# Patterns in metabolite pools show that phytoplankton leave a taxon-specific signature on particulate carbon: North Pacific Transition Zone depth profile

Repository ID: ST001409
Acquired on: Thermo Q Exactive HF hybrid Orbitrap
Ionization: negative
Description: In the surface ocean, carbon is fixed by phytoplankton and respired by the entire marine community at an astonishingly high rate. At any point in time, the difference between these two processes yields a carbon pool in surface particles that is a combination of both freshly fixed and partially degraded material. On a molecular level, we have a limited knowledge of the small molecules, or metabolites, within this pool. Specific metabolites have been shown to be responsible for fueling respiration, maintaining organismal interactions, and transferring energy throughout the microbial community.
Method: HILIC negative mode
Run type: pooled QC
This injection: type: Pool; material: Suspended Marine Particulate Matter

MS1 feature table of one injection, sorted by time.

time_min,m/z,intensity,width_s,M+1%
14.16,61.027,3.6e5,22,-
14.16,61.998,1.9e5,5,-
14.16,64.000,1.3e5,7,-
14.16,272.020,8.9e4,7,-
14.18,171.139,1.6e5,34,-
14.18,143.071,1.3e5,12,-
14.18,91.039,1.3e5,12,-
14.18,140.919,1.2e5,14,-
14.19,213.073,9.1e4,9,-
14.22,188.939,1.6e5,8,-
14.30,122.967,1.3e5,14,-
14.30,105.935,1.1e5,19,-
14.32,157.123,3.1e5,206,-
14.33,367.037,2.4e5,14,-
14.33,166.957,1.3e5,49,-
14.35,132.056,4.0e5,9,-
14.35,60.948,3.6e5,59,-
14.35,61.036,3.4e5,16,-
14.35,91.029,3.3e5,7,-
14.35,92.024,2.2e5,7,-
14.35,138.019,1.0e5,6,-
14.35,118.903,8.8e4,7,-
14.36,122.035,2.1e5,8,-
14.36,136.051,1.7e5,6,-
14.36,134.035,1.6e5,6,-
14.36,121.051,1.4e5,8,-
14.36,81.045,1.3e5,5,-
14.36,157.086,9.4e4,6,-
14.39,86.024,1.3e5,5,-
14.42,152.917,1.4e5,4,-
14.44,91.021,3.4e5,120,-
14.44,227.564,3.3e5,6,-
14.44,60.957,3.3e5,17,-
14.47,61.027,3.3e5,31,-
14.50,622.849,3.6e5,13,-
14.50,73.028,2.8e5,22,-
14.52,507.854,4.6e5,22,-
14.52,752.873,3.7e5,14,-
14.53,178.912,3.4e5,23,-
14.55,194.877,3.3e5,9,-
14.56,294.900,4.4e5,12,-
14.56,96.923,4.1e5,13,-
14.56,810.370,3.0e5,6,-
14.62,850.840,5.0e5,14,-
14.65,194.229,3.1e5,14,-
14.65,195.630,2.9e5,28,-
14.67,197.922,3.1e5,9,-
14.67,283.265,3.0e5,5,-
14.70,97.965,3.7e5,20,-
14.73,214.833,2.6e5,4,-
14.75,314.145,2.2e5,10,-
14.78,61.027,2.9e5,20,-
14.79,96.870,4.5e5,22,-
14.84,194.229,2.7e5,9,-
14.87,135.944,2.5e5,11,-
14.87,232.875,1.7e5,12,-
14.89,97.010,4.5e5,8,-
14.89,176.997,3.2e5,10,-
14.90,60.957,4.2e5,54,-
14.92,109.040,3.1e5,8,-
14.92,174.937,2.6e5,21,-
14.98,129.091,1.8e5,11,-
14.98,314.145,1.7e5,14,-
15.00,218.905,2.1e5,29,-
15.01,97.030,3.3e5,16,-
15.03,61.002,4.5e5,4,-
15.07,139.006,5.0e5,69,-
15.14,339.905,3.8e5,10,-
15.14,97.965,2.1e5,10,-
15.15,308.049,3.1e5,41,-
15.15,103.998,2.5e5,39,-
15.15,232.875,2.1e5,15,-
15.17,227.563,2.7e5,34,-
15.22,61.004,2.7e5,4,-
15.28,97.030,1.3e5,7,-
15.29,152.917,3.4e5,20,-
15.29,105.935,2.2e5,52,-
15.29,171.139,1.4e5,8,-
15.31,134.035,2.2e5,9,-
15.31,117.018,1.1e5,22,-
15.32,226.055,1.3e5,9,-
15.34,98.973,1.8e5,43,-
15.34,101.035,1.6e5,25,-
15.34,157.015,9.6e4,10,-
15.37,134.864,2.2e5,46,-
15.40,68.013,3.4e5,5,-
15.42,85.028,1.5e5,6,-
15.44,148.051,4.6e5,16,-
15.44,131.036,4.1e5,7,-
15.44,134.035,4.0e5,8,-
15.44,120.056,4.0e5,9,-
15.44,105.045,4.0e5,9,-
15.44,121.051,3.7e5,8,-
15.44,136.051,3.2e5,11,-
15.44,163.062,2.8e5,9,-
15.44,157.051,2.8e5,5,-
15.44,150.067,2.4e5,22,-
15.44,147.067,2.1e5,9,-
15.45,128.035,1.2e5,14,-
15.45,213.074,9.6e4,7,-
